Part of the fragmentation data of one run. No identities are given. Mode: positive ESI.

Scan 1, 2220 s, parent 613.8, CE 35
Mass	Relative
353.1	142
372.6	430
412.4	106
454.5	319
484.4	120
531.9	340
541.2	85
546.1	480
549.9	170
556.0	245
568.5	195
570.8	319
575.7	802
592.3	259
595.0	293
596.2	999
597.0	271
599.8	298

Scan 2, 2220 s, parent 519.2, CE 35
Mass	Relative
255.2	77
362.1	504
497.8	999
499.1	263

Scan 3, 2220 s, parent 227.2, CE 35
Mass	Relative
100.0	43
117.0	21
209.2	999

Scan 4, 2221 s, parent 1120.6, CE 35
Mass	Relative
728.7	273
766.2	247
990.2	999
1100.9	622

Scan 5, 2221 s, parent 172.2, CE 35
Mass	Relative
82.7	233
130.9	999
152.0	197

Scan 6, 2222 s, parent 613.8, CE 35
Mass	Relative
402.1	42
489.3	149
513.9	56
517.1	258
537.3	532
549.8	181
555.3	310
567.8	498
569.9	136
571.0	256
592.9	658
596.0	999

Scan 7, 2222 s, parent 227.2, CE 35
Mass	Relative
100.1	41
117.1	12
167.1	11
209.2	999

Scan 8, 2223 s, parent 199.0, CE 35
Mass	Relative
69.9	47
78.9	118
81.0	118
81.8	159
83.0	598
83.8	98
84.9	52
85.8	86
93.1	152
95.1	159
97.0	566
97.9	201
99.9	64
106.9	584
111.0	296
111.8	69
114.2	380
115.2	52
121.0	99
121.9	144
124.9	208
128.1	201
135.0	188
136.2	99
137.8	67
139.2	45
140.3	76
143.0	62
153.9	71
157.1	100
157.9	999
163.1	269
167.0	45
171.2	50
180.2	424
181.0	968

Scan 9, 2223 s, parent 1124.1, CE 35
Mass	Relative
779.1	784
981.8	234
1101.1	999

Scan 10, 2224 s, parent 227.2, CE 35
Mass	Relative
100.1	30
117.1	23
167.1	16
209.2	999

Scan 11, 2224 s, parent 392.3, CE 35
Mass	Relative
149.0	999
150.1	114
167.0	202
227.3	166
278.7	349
280.0	424
282.7	95
347.1	232
351.0	107
374.3	120
375.3	135

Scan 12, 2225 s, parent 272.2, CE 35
Mass	Relative
140.8	29
211.1	11
227.3	999
230.3	29
231.0	125
237.0	12
241.0	19
244.1	37
249.4	36
254.4	194
255.1	16
256.8	22
272.4	14

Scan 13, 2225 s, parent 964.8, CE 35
Mass	Relative
714.3	782
890.9	313
919.2	527
921.0	999

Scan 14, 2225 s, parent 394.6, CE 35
Mass	Relative
293.0	999
312.8	547
367.0	687

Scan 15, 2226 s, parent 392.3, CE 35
Mass	Relative
112.7	46
149.0	999
150.1	348
167.0	22
168.0	263
224.3	86
260.3	30
261.5	17
262.3	141
278.9	86
279.9	488
307.3	79
310.9	134
318.2	127
321.4	104
346.8	126
351.7	44
361.0	101
365.1	23
374.0	53
375.4	120

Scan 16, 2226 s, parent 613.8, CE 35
Mass	Relative
329.1	882
521.2	999
527.9	298
595.6	965

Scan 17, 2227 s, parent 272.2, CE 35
Mass	Relative
123.2	26
130.1	11
133.0	15
144.2	35
146.9	37
174.2	11
197.4	48
205.2	32
215.0	40
225.0	18
227.2	999
228.7	36
230.0	18
231.0	99
235.1	23
241.5	14
253.9	179
255.2	194
256.3	19

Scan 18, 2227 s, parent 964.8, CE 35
Mass	Relative
892.6	640
926.8	999
945.7	919

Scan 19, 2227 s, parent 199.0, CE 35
Mass	Relative
71.1	70
71.9	23
76.8	13
78.6	115
81.1	109
83.0	125
84.9	136
95.1	266
96.1	45
97.1	166
100.2	43
107.0	71
108.0	35
111.0	169
114.0	116
115.1	42
119.3	37
121.1	153
122.8	37
123.6	35
124.2	35
125.1	69
128.2	81
135.0	84
141.2	80
143.0	13
147.5	21
153.1	84
157.9	999
163.0	135
171.1	72
180.4	52
181.1	367

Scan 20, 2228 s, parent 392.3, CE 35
Mass	Relative
112.9	40
149.2	999
150.1	371
167.0	449
168.1	90
203.1	62
261.1	216
261.9	96
278.7	224
280.0	780
308.2	37
315.0	40
317.9	115
361.1	23
368.9	89
375.2	239

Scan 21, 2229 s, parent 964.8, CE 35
Mass	Relative
382.4	170
576.3	216
931.1	999
946.8	535

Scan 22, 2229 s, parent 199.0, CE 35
Mass	Relative
69.0	388
70.0	76
72.1	63
72.9	51
78.9	154
80.9	83
82.8	495
83.5	54
84.1	83
85.9	217
92.8	185
94.0	95
95.0	448
97.1	430
98.1	109
100.0	80
107.0	441
107.9	49
110.4	145
111.1	165
114.0	159
116.8	69
121.0	118
125.0	155
128.1	147
129.2	81
138.0	184
142.2	126
142.9	66
153.1	72
157.9	999
162.7	113
171.2	87
180.3	203
181.2	345
182.2	54

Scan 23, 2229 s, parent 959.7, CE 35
Mass	Relative
951.0	999

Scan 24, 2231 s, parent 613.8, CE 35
Mass	Relative
502.1	630
566.9	999

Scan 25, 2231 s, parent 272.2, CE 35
Mass	Relative
107.1	76
137.9	82
142.2	50
183.0	103
227.2	999
230.3	86
231.1	214
248.1	254
254.2	113
255.4	89
269.5	178

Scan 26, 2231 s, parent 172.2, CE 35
Mass	Relative
89.1	192
112.7	98
125.1	57
130.0	79
130.9	999
131.6	83
141.8	61
147.1	49
148.8	81
154.1	167

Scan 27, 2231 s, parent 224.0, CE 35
Mass	Relative
140.0	19
181.1	19
182.9	999
185.0	17
192.4	16
193.6	32
200.9	42
204.9	30
206.1	44
207.1	387
208.2	11

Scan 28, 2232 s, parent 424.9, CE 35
Mass	Relative
151.0	60
185.2	394
239.7	141
254.0	228
261.9	999
268.1	142
379.3	127
380.1	122
383.6	67
387.3	195
388.7	297
394.7	119
403.6	237
407.1	829

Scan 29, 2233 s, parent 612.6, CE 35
Mass	Relative
225.3	114
257.0	178
338.1	153
357.0	156
528.4	161
566.1	227
567.2	243
568.4	443
571.0	582
576.1	243
580.2	999
587.2	170
595.6	403
596.8	555

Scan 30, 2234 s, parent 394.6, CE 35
Mass	Relative
114.4	91
150.9	371
151.9	118
205.3	299
212.9	102
215.0	100
237.3	290
260.5	82
310.2	362
318.3	362
358.2	217
376.6	999

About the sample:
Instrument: LTQ-FT (Thermo Fisher Scientific)
This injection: a blank or control run
Data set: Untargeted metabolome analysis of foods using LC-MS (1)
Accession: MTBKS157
